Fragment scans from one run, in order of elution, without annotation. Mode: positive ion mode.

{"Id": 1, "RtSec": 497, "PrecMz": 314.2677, "peakList": {"109.0951": 23,"119.0808": 52,"121.0958": 56,"131.0818": 32,"133.0953": 36,"135.0749": 42,"135.1115": 53,"137.0901": 28,"137.1271": 34,"141.0858": 41,"141.1217": 22,"145.0960": 30,"147.1118": 56,"149.0907": 50,"149.1277": 61,"150.1307": 23,"151.1076": 29,"154.9987": 27,"155.1018": 48,"159.0156": 85,"161.1284": 28,"163.1063": 24,"163.1425": 29,"169.1179": 41,"173.1279": 53,"179.1379": 52,"183.1339": 33,"219.1709": 74,"233.2231": 22,"243.2086": 22,"255.2287": 82,"261.2175": 43,"293.2094": 32,"296.2933": 100,"297.2969": 42,"298.3074": 62}}

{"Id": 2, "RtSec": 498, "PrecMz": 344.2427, "peakList": {"121.0968": 34,"124.1079": 20,"125.0898": 24,"132.9345": 30,"135.1121": 39,"135.9195": 21,"139.0702": 48,"141.0860": 75,"142.1164": 24,"147.0753": 30,"147.1096": 22,"151.1070": 25,"153.0868": 22,"155.1015": 58,"156.1342": 25,"158.1127": 51,"159.0416": 21,"161.0918": 21,"161.1273": 41,"163.0697": 22,"170.1125": 52,"172.1295": 36,"172.8559": 19,"176.9242": 24,"183.1329": 23,"193.0488": 20,"227.1425": 19,"240.2298": 100,"241.2110": 21,"241.2305": 26,"242.9241": 20,"255.2283": 68,"269.1899": 47,"273.1820": 29,"283.2618": 24,"344.2414": 47}}

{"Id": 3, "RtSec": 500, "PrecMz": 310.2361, "peakList": {"121.0957": 19,"125.0907": 12,"131.0804": 10,"133.0955": 24,"135.0754": 12,"135.1111": 14,"139.1062": 22,"141.1217": 13,"145.0959": 24,"147.1127": 17,"149.0913": 17,"149.1264": 11,"151.1063": 29,"153.0855": 16,"155.1011": 17,"159.0156": 100,"161.0920": 10,"161.1287": 11,"163.1063": 14,"164.8688": 16,"167.1030": 25,"169.1177": 19,"177.1219": 17,"179.1032": 10,"179.1393": 34,"193.1188": 27,"193.1540": 12,"195.1338": 17,"231.2082": 13,"237.8750": 10,"243.2082": 10,"247.2030": 78,"248.2071": 12,"275.1981": 36,"293.2097": 22,"296.2921": 19}}

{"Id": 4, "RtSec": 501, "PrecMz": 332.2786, "peakList": {"131.0788": 65,"133.0959": 47,"133.9247": 24,"135.1112": 31,"142.1151": 29,"147.1116": 53,"149.0909": 38,"153.0859": 41,"154.9975": 25,"155.1017": 100,"159.0150": 82,"160.0186": 33,"161.1287": 36,"164.1084": 23,"165.1219": 26,"166.1260": 28,"168.8637": 28,"172.8586": 33,"179.1392": 76,"180.1433": 28,"184.9065": 29,"189.1590": 22,"193.1547": 25,"194.1594": 36,"220.1266": 29,"227.1997": 23,"239.8303": 25,"249.8322": 38,"254.8653": 32,"267.8407": 42,"269.2446": 30,"277.2159": 23,"277.8408": 28,"284.2952": 69,"285.2967": 33,"285.8525": 34}}

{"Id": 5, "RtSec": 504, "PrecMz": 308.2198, "peakList": {"163.1071": 5,"165.1228": 5,"169.1174": 5,"170.1133": 2,"177.1224": 2,"193.1187": 3,"205.1197": 2,"206.1111": 3,"215.0794": 7,"223.1294": 9,"229.1920": 3,"247.2030": 31,"248.2059": 5,"257.1877": 5,"265.2140": 14,"266.2177": 2,"273.1826": 2,"275.1988": 43,"276.2026": 9,"277.2136": 13,"291.1941": 5,"292.2253": 9,"293.2094": 100,"294.2126": 17,"294.2408": 3,"295.2234": 6,"304.2988": 5,"305.3019": 4,"308.2204": 13}}

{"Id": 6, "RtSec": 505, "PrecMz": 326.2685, "peakList": {"117.0641": 26,"119.0791": 43,"123.0753": 28,"123.1120": 35,"124.1069": 26,"125.0906": 30,"133.0958": 100,"135.1110": 45,"139.0696": 49,"139.1069": 34,"147.0754": 35,"147.1128": 47,"149.0915": 32,"151.1063": 44,"151.1430": 30,"154.1177": 31,"155.1017": 41,"156.0976": 30,"159.0154": 33,"163.1080": 49,"163.1433": 28,"165.0868": 39,"165.1222": 44,"179.1388": 75,"181.1184": 31,"181.1528": 26,"189.1601": 28,"193.1539": 40,"195.1322": 38,"215.8854": 53,"247.2032": 49,"259.2031": 27,"275.1996": 27,"282.2779": 53,"283.2822": 34,"310.3078": 33}}

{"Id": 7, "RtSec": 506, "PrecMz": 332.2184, "peakList": {"133.0963": 80,"135.1106": 71,"137.0908": 60,"138.0937": 44,"139.1054": 53,"141.0851": 60,"145.0953": 58,"147.1107": 67,"149.1274": 55,"151.1091": 48,"154.9981": 69,"155.1020": 87,"159.0154": 96,"162.8744": 46,"169.1181": 43,"172.1280": 55,"179.1390": 100,"180.1428": 40,"181.1523": 39,"183.1337": 41,"184.8585": 49,"189.8615": 43,"193.1566": 49,"212.8794": 70,"215.1255": 38,"218.8636": 38,"227.1985": 55,"249.8286": 74,"254.8641": 49,"259.2036": 38,"267.8416": 69,"268.8397": 43,"277.2156": 38,"277.8350": 77,"284.2911": 79,"285.8501": 66}}

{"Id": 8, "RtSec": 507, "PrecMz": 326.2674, "peakList": {"121.0965": 24,"122.0993": 24,"123.0776": 28,"133.0955": 42,"135.0749": 40,"135.1128": 31,"139.0704": 44,"147.0750": 28,"147.1110": 23,"149.0910": 37,"149.1275": 31,"151.1063": 42,"154.1178": 44,"156.0975": 35,"159.0141": 24,"159.1115": 20,"161.1272": 48,"162.8275": 39,"163.1074": 32,"165.1227": 100,"167.1398": 30,"169.1173": 33,"171.1106": 22,"177.1588": 21,"179.1385": 34,"192.8321": 22,"193.1173": 20,"193.1541": 39,"195.1343": 30,"209.1475": 20,"215.1736": 20,"215.8873": 35,"242.7970": 36,"245.2231": 23,"277.2139": 45,"282.2772": 39}}

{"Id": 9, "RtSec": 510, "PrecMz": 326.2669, "peakList": {"121.0955": 30,"128.1021": 32,"131.0807": 41,"133.0961": 70,"135.0741": 38,"135.1123": 38,"137.0912": 31,"138.0934": 24,"139.0707": 39,"147.1116": 100,"149.0897": 33,"151.1420": 39,"154.1179": 42,"155.1010": 40,"156.0965": 40,"159.0161": 46,"161.1279": 62,"163.1417": 38,"165.1227": 66,"172.1274": 27,"175.1062": 27,"175.1438": 38,"179.1385": 70,"181.1185": 28,"189.1596": 42,"193.1546": 39,"195.1348": 27,"200.1253": 32,"207.1351": 25,"215.8843": 39,"227.8361": 25,"231.2068": 25,"245.2238": 38,"263.2354": 29,"273.1802": 28,"277.2137": 25}}

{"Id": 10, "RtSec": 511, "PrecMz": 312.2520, "peakList": {"117.0635": 8,"121.0965": 16,"123.1113": 7,"131.0802": 15,"133.0959": 12,"135.1106": 14,"137.0901": 11,"139.1067": 8,"145.0952": 7,"147.1122": 11,"149.0905": 14,"155.1018": 14,"159.0158": 52,"159.1127": 9,"161.1270": 14,"163.1064": 16,"164.8675": 8,"165.1223": 30,"166.9981": 7,"167.1020": 7,"169.1174": 14,"173.1272": 10,"179.1382": 14,"181.1172": 10,"181.1539": 13,"183.1334": 13,"195.1343": 14,"207.1704": 6,"233.1868": 8,"243.2064": 9,"247.2032": 100,"248.2064": 12,"250.8967": 10,"255.2284": 18,"275.1982": 18,"293.2093": 11}}

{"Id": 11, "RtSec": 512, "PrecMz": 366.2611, "peakList": {"115.9334": 11,"123.1120": 13,"137.1037": 12,"140.9802": 11,"151.0915": 18,"154.9986": 11,"165.0834": 12,"171.1124": 11,"176.9352": 11,"177.1226": 11,"183.0964": 15,"194.1112": 59,"196.1659": 10,"202.2146": 10,"222.1077": 10,"227.1982": 11,"235.1663": 9,"244.1544": 14,"244.7876": 14,"256.0578": 9,"257.8279": 12,"262.8013": 10,"268.2592": 43,"280.1506": 11,"280.8123": 17,"289.1759": 11,"296.2919": 10,"315.7966": 12,"318.2400": 17,"320.2556": 100,"321.2567": 21,"324.3248": 30,"327.0438": 11,"333.2564": 9,"363.1586": 9,"366.2610": 11}}

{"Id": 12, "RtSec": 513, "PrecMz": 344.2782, "peakList": {"119.0797": 34,"123.1115": 50,"125.0910": 30,"133.0964": 62,"135.1111": 68,"137.0911": 27,"142.1174": 24,"147.1115": 60,"149.1271": 42,"151.1070": 32,"151.1441": 26,"155.1013": 50,"161.1280": 68,"163.1427": 50,"165.1608": 28,"167.1372": 24,"173.1290": 28,"175.1434": 62,"179.1381": 48,"179.1754": 40,"181.1537": 25,"183.1713": 27,"189.1591": 36,"203.1736": 23,"204.9308": 26,"219.2059": 38,"240.2297": 85,"241.2308": 24,"245.2236": 100,"246.2276": 23,"263.2328": 43,"264.2382": 23,"280.2624": 28,"283.2605": 53,"284.2613": 25,"296.2928": 30}}

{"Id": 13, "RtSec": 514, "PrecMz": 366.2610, "peakList": {"133.0974": 7,"149.0894": 9,"154.9967": 6,"155.9814": 9,"164.8668": 6,"169.0135": 7,"174.0508": 9,"191.0340": 7,"194.1103": 67,"195.8265": 6,"195.9527": 13,"208.0910": 6,"208.9878": 7,"218.8651": 7,"219.2085": 6,"224.8291": 8,"227.0173": 6,"228.0508": 9,"233.1854": 6,"243.2097": 10,"244.1535": 9,"244.7913": 8,"253.7908": 9,"263.0731": 7,"268.2621": 24,"280.8085": 11,"304.9341": 6,"308.2938": 9,"318.2409": 15,"320.2542": 100,"321.2590": 17,"322.3073": 13,"323.2267": 6,"323.8688": 8,"324.3264": 20,"366.2605": 12}}

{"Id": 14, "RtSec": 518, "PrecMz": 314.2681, "peakList": {"121.0954": 52,"125.0912": 14,"131.0794": 38,"133.0967": 15,"135.1118": 24,"139.0692": 26,"139.1056": 17,"141.1221": 23,"145.0956": 28,"147.1107": 21,"149.0910": 22,"149.1272": 16,"153.0865": 18,"154.9977": 18,"155.1015": 63,"159.0151": 29,"161.1279": 14,"163.1068": 15,"165.1224": 21,"169.1177": 33,"177.1587": 14,"179.1386": 47,"180.1406": 15,"183.1339": 97,"193.1562": 14,"195.1330": 24,"197.1501": 15,"219.1719": 40,"247.2023": 75,"248.2055": 100,"249.2143": 20,"251.2323": 28,"255.2294": 56,"277.2147": 16,"279.2279": 18,"312.3234": 19}}

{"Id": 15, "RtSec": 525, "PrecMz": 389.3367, "peakList": {"118.0804": 14,"125.0905": 15,"135.1099": 17,"147.1112": 17,"149.0174": 71,"149.1263": 26,"154.9958": 19,"155.1007": 19,"155.1362": 28,"161.1277": 25,"165.1563": 16,"169.0138": 15,"170.0207": 16,"177.1585": 18,"180.9776": 35,"189.1604": 17,"193.1524": 23,"194.1116": 16,"195.1711": 20,"208.0011": 16,"211.1406": 19,"221.2217": 16,"244.0439": 14,"245.2233": 84,"253.2501": 19,"263.2349": 100,"264.0255": 15,"264.2382": 33,"267.0395": 18,"280.2614": 23,"281.2671": 14,"283.2648": 25,"286.8267": 15,"296.9947": 19,"300.2283": 14,"305.8612": 15}}

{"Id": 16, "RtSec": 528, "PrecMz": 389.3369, "peakList": {"133.0945": 20,"134.1036": 16,"135.1106": 18,"149.0180": 50,"154.9988": 24,"155.1009": 16,"158.0063": 19,"161.1284": 21,"165.1252": 14,"179.1387": 17,"179.1762": 14,"187.0250": 15,"189.1601": 16,"207.1728": 18,"210.1061": 14,"214.9812": 17,"219.2103": 20,"220.8635": 16,"224.0328": 17,"244.9113": 15,"245.2230": 100,"246.2258": 31,"259.0806": 15,"263.1988": 14,"263.2341": 57,"264.2334": 15,"272.2926": 16,"280.2614": 21,"283.2612": 87,"284.2686": 19,"287.8494": 18,"297.1453": 20,"305.8598": 26,"307.2864": 17,"315.8564": 20,"368.3182": 14}}

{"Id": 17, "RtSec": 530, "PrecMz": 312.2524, "peakList": {"117.0646": 6,"119.0799": 11,"121.0971": 9,"131.0801": 10,"133.0953": 10,"135.0750": 13,"137.0911": 10,"139.0697": 7,"143.0790": 5,"145.0963": 8,"147.1122": 7,"149.0903": 11,"151.1064": 10,"154.9989": 5,"155.1010": 7,"155.9916": 7,"159.1116": 9,"161.1270": 8,"163.1085": 8,"165.1226": 15,"168.8626": 6,"169.1168": 17,"173.1273": 9,"179.1384": 24,"181.1176": 7,"183.1341": 9,"193.1543": 17,"195.1335": 11,"237.8769": 7,"247.2030": 100,"248.2063": 15,"249.2153": 6,"251.1951": 6,"255.2289": 20,"275.1978": 9,"293.2087": 11}}

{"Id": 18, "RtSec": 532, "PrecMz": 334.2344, "peakList": {"155.1018": 3,"220.1272": 3,"240.2654": 100,"241.2694": 15,"249.8290": 5,"267.8403": 3,"277.8346": 3,"332.3306": 28,"334.2311": 3}}

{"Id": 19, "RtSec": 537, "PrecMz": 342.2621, "peakList": {"123.1121": 14,"135.1113": 17,"147.1114": 16,"149.1276": 19,"151.1068": 12,"153.1227": 16,"155.1024": 17,"161.1272": 22,"163.1433": 24,"165.1584": 14,"167.1381": 12,"175.1443": 15,"177.1591": 11,"179.1387": 19,"179.1751": 17,"189.1589": 13,"219.2072": 15,"233.2240": 21,"240.2298": 32,"243.2086": 19,"245.2235": 100,"246.2266": 23,"251.2352": 11,"253.2497": 24,"261.2193": 49,"262.2215": 13,"263.2352": 87,"264.2388": 19,"277.2137": 17,"279.2299": 64,"280.2324": 17,"280.2611": 62,"281.2464": 28,"281.2639": 17,"283.2617": 28,"340.3563": 59}}

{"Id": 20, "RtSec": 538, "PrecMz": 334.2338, "peakList": {"135.0757": 24,"135.1101": 32,"149.0533": 17,"149.1264": 15,"155.1021": 38,"158.9564": 22,"164.8703": 24,"165.1251": 14,"172.8559": 27,"176.9822": 14,"179.1399": 15,"206.1106": 18,"220.1268": 61,"224.8310": 13,"226.8694": 17,"227.1969": 15,"230.8863": 14,"240.2662": 100,"241.2703": 18,"247.1665": 17,"249.8283": 43,"250.8332": 13,"254.8669": 34,"255.8634": 14,"267.8421": 23,"271.2004": 14,"272.8774": 26,"277.8359": 32,"278.2439": 17,"278.8359": 13,"285.8524": 32,"302.9019": 13,"321.2422": 13,"332.2245": 15,"332.3285": 36,"334.2318": 41}}

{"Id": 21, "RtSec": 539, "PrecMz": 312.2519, "peakList": {"135.1121": 10,"141.1228": 13,"151.1070": 9,"155.1016": 14,"161.1278": 9,"163.1429": 9,"169.1178": 18,"172.1284": 17,"179.1384": 19,"193.1547": 18,"229.1911": 11,"231.2068": 10,"233.1869": 11,"243.2078": 13,"247.2030": 74,"248.2059": 14,"249.2181": 19,"251.2351": 11,"255.2306": 11,"259.2030": 17,"261.2191": 40,"263.2344": 19,"275.1984": 88,"276.2027": 18,"277.2140": 88,"278.2173": 23,"278.2466": 10,"279.2296": 86,"280.2332": 16,"292.2257": 19,"293.2090": 100,"294.2126": 18,"294.2402": 15,"295.2236": 42,"296.2564": 18,"310.2353": 9}}

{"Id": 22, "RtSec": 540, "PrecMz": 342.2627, "peakList": {"119.0799": 22,"121.0962": 78,"123.1117": 20,"125.0914": 27,"131.0803": 30,"133.0954": 30,"135.1120": 69,"137.0888": 21,"139.1062": 35,"145.0954": 34,"147.1123": 47,"149.0905": 23,"149.1272": 51,"151.1066": 19,"152.1024": 20,"153.1230": 34,"154.1180": 18,"155.1021": 51,"159.1118": 45,"161.1273": 43,"163.1066": 21,"163.1430": 32,"167.1377": 22,"169.1166": 29,"173.1286": 25,"175.1442": 19,"177.1225": 18,"177.1594": 26,"219.2064": 31,"240.2294": 38,"243.2075": 55,"261.2194": 60,"279.2304": 20,"283.2610": 100,"284.2645": 18,"340.3554": 39}}

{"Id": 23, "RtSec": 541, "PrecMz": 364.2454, "peakList": {"133.0942": 4,"135.0753": 5,"141.0848": 7,"149.1269": 5,"165.9432": 4,"170.1128": 4,"172.1280": 4,"176.1390": 8,"178.9602": 20,"180.9389": 5,"180.9770": 10,"191.1009": 5,"194.1124": 10,"194.9543": 9,"196.9719": 9,"208.1262": 4,"210.0941": 4,"212.9664": 5,"213.1605": 5,"218.8675": 5,"244.1542": 7,"260.0576": 5,"280.1500": 5,"283.2596": 11,"299.7975": 4,"303.2269": 4,"305.1532": 4,"318.2387": 100,"319.2437": 22,"320.2544": 59,"321.2592": 9,"324.3241": 20,"324.3628": 4,"327.2673": 5,"362.2719": 4,"364.2446": 89}}

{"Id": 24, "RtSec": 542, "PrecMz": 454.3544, "peakList": {"118.0810": 28,"154.1179": 39,"155.1015": 69,"156.0972": 35,"169.9990": 30,"172.1289": 100,"172.9734": 25,"179.1370": 35,"181.0142": 27,"194.1108": 28,"212.0464": 29,"226.0523": 33,"226.2481": 26,"233.2242": 28,"234.1816": 46,"239.1452": 31,"243.2077": 26,"245.2229": 62,"263.2349": 42,"269.1727": 26,"270.0760": 28,"275.1984": 37,"276.1385": 26,"279.2279": 50,"280.2621": 40,"283.2646": 41,"284.0927": 30,"293.2110": 29,"310.1552": 29,"327.0413": 59,"335.1868": 53,"355.0380": 28,"363.1485": 32,"373.0469": 28,"441.1350": 28,"452.4834": 81}}

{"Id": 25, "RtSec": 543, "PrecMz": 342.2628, "peakList": {"119.0809": 29,"121.0963": 75,"131.0799": 39,"133.0952": 44,"135.0755": 25,"135.1115": 85,"137.0902": 35,"139.1073": 29,"141.9537": 53,"145.0963": 51,"147.1111": 63,"149.1281": 30,"151.1064": 35,"153.1229": 40,"155.1015": 54,"159.1115": 49,"161.1277": 62,"163.1437": 26,"165.1226": 53,"167.1383": 36,"169.1179": 47,"173.1282": 38,"175.1429": 31,"177.1597": 33,"179.1393": 30,"181.1550": 26,"217.1904": 28,"219.2075": 43,"233.2236": 32,"240.2283": 68,"243.2075": 55,"245.2227": 28,"261.2190": 73,"279.2295": 29,"283.2607": 62,"340.3564": 100}}

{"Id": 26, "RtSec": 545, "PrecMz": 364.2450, "peakList": {"318.2388": 12,"319.2422": 3,"320.2538": 11,"324.3248": 100,"364.2442": 6}}

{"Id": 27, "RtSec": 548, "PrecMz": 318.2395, "peakList": {"121.0977": 13,"125.0903": 13,"133.0954": 19,"133.9258": 23,"138.9661": 17,"140.9821": 17,"147.0748": 23,"149.0916": 13,"149.1279": 13,"155.1028": 32,"155.9901": 20,"157.9856": 19,"158.0046": 22,"159.1116": 23,"161.1282": 17,"166.9972": 17,"169.0155": 13,"170.0062": 47,"171.0745": 14,"172.8557": 20,"185.9931": 16,"189.1607": 14,"200.8629": 23,"203.1382": 18,"206.9454": 14,"207.8286": 15,"212.8782": 15,"215.8611": 13,"219.1704": 100,"220.1749": 18,"225.0410": 31,"239.0543": 22,"255.2291": 72,"270.2417": 22,"314.3398": 14,"318.2390": 20}}

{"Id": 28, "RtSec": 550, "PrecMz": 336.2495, "peakList": {"133.0959": 2,"154.1183": 2,"163.1077": 3,"206.1105": 2,"220.1274": 100,"221.1299": 16,"234.1439": 6,"248.1591": 2,"278.2460": 3,"295.2701": 4}}

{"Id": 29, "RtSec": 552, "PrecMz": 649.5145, "peakList": {"151.0920": 6,"165.1078": 2,"171.1438": 3,"180.0963": 3,"194.1107": 6,"206.1114": 4,"208.1270": 4,"220.1270": 77,"221.1297": 10,"234.1439": 3,"236.1225": 2,"261.2199": 3,"275.1972": 2,"279.2299": 6,"280.2606": 2,"292.2241": 2,"296.2557": 5,"318.2387": 50,"319.2425": 14,"320.2462": 3,"332.2185": 5,"334.2119": 7,"334.2334": 15,"335.2356": 3,"336.2497": 100,"337.2527": 19,"338.2292": 4,"338.2612": 2,"341.2432": 2,"349.1693": 3,"350.2298": 5,"351.1828": 3,"352.2452": 8,"364.2455": 3,"366.2589": 3}}

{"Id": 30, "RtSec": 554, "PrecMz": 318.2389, "peakList": {"121.0955": 40,"127.9745": 23,"133.0962": 19,"134.1001": 24,"135.1115": 20,"136.1138": 22,"140.9819": 17,"141.0858": 27,"145.0953": 20,"149.1295": 21,"155.1008": 48,"155.9901": 36,"157.9872": 27,"166.9981": 27,"169.1181": 44,"170.0066": 55,"172.1288": 42,"174.0003": 34,"183.0314": 16,"183.9970": 41,"185.8884": 15,"185.9927": 17,"190.9296": 18,"195.0293": 15,"203.1394": 20,"215.8606": 22,"219.1702": 67,"232.0189": 16,"244.2108": 18,"255.2298": 100,"256.2309": 18,"256.2619": 16,"270.2415": 27,"279.2301": 25,"300.2322": 18,"318.2375": 91}}

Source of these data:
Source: Aspergillus nidulans
Mass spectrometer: impact II
Medium: AF6
Method: Bruker impact II
Strain: FGSC A4
Title: Aspergillus nidulans FGSC A4 in different media
Keywords: Aspergillus nidulans FGSC A4, Aspergillus
Repository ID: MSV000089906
